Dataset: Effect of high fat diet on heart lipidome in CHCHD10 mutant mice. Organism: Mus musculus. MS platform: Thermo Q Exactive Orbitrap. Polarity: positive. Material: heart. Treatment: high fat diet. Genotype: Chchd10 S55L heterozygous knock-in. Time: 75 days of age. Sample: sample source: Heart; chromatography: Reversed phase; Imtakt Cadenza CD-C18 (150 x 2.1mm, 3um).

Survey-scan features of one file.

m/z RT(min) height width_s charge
786.660 19.23 1.5e6 6 -
715.548 19.23 9.9e5 9 -
775.633 19.23 8.2e5 9 -
547.472 19.23 4.8e5 9 -
582.509 19.25 3.2e6 9 1
814.513 19.25 2.5e6 9 1
522.597 19.25 9.2e5 10 -
824.556 19.27 7.9e5 10 -
641.515 19.27 6.3e5 5 -
774.544 19.29 2.3e6 13 -
832.583 19.29 1.2e6 18 -
684.556 19.31 4.6e6 9 1
888.647 19.31 2.3e6 8 -
808.621 19.31 1.5e6 17 -
848.651 19.31 9.0e5 13 -
820.584 19.33 5.6e6 12 1
876.587 19.35 2.0e6 9 1
745.591 19.35 1.9e6 14 -
586.518 19.35 1.4e6 13 -
889.652 19.37 1.5e6 13 -
1178.762 19.37 1.0e6 5 -
690.578 19.37 8.0e5 7 -
748.582 19.37 6.0e5 14 -
754.617 19.37 5.2e5 11 -
833.525 19.39 1.4e6 10 -
809.624 19.39 8.6e5 12 -
851.485 19.39 7.4e5 10 -
766.611 19.41 3.4e6 10 1
895.691 19.41 3.2e6 8 1
804.625 19.41 2.0e6 12 -
882.674 19.41 1.3e6 7 -
573.488 19.41 1.1e6 6 -
1161.731 19.41 9.3e5 9 1
528.513 19.41 2.8e5 10 -
608.525 19.43 3.8e6 12 1
764.559 19.43 2.7e6 5 -
795.495 19.43 2.5e6 8 -
881.674 19.43 1.1e6 8 -
623.504 19.43 5.9e5 9 -
832.522 19.45 2.5e6 8 -
794.469 19.45 1.4e6 7 -
629.550 19.46 2.9e6 9 -
800.553 19.46 2.6e6 29 1
525.580 19.46 9.2e5 6 -
550.628 19.46 8.9e5 15 -
391.284 19.46 8.1e5 8 -
874.618 19.46 6.5e5 7 -
638.556 19.46 6.1e5 10 -
628.538 19.46 5.2e5 7 -
793.590 19.46 3.7e5 13 -
740.561 19.46 2.8e5 6 -
531.408 19.48 2.2e6 38 1
524.577 19.48 1.6e6 8 -
846.635 19.48 8.8e5 7 -
844.651 19.48 5.4e5 5 -
833.587 19.48 4.9e5 8 -
758.568 19.50 3.8e6 16 -
539.522 19.50 2.9e5 5 -
732.553 19.52 3.9e6 9 1
676.526 19.52 3.8e6 10 1
639.496 19.52 1.7e6 5 -
655.469 19.52 1.2e6 6 -
372.319 19.52 1.1e6 17 -
849.272 19.52 7.9e5 5 -
708.512 19.54 3.7e6 7 1
484.282 19.54 1.1e6 13 -
716.595 19.54 7.3e5 10 -
850.629 19.56 5.3e6 8 1
918.684 19.56 4.8e6 9 1
1186.764 19.56 2.4e6 8 -
707.489 19.56 1.7e6 6 -
502.292 19.56 1.6e6 6 -
361.273 19.56 1.2e6 6 -
721.505 19.56 1.2e6 6 -
685.436 19.56 9.7e5 3 -
723.510 19.58 5.0e6 8 1
611.541 19.58 3.1e6 10 1
607.390 19.58 2.6e6 7 1
756.569 19.58 2.3e6 5 -
853.679 19.58 1.7e6 6 -
784.580 19.60 5.2e6 10 1
473.398 19.62 2.6e6 13 -
490.425 19.64 2.4e6 9 1
781.622 19.71 4.6e6 13 1
826.572 19.75 4.3e6 17 1
704.553 19.75 3.7e6 20 1
844.606 19.75 2.8e6 12 1
540.534 19.75 1.9e6 7 -
655.565 19.77 3.0e6 9 1
815.714 19.81 2.9e6 8 -
610.183 19.81 1.1e6 3 -
834.541 19.81 8.4e5 10 -
625.518 19.83 2.4e6 9 1
792.585 19.83 5.3e5 6 -
670.189 19.83 3.3e5 6 -
818.563 19.85 4.7e6 13 1
853.591 19.85 1.6e6 12 -
734.605 19.85 1.2e6 7 -
532.439 19.87 5.2e6 10 1
660.555 19.87 5.0e6 9 1
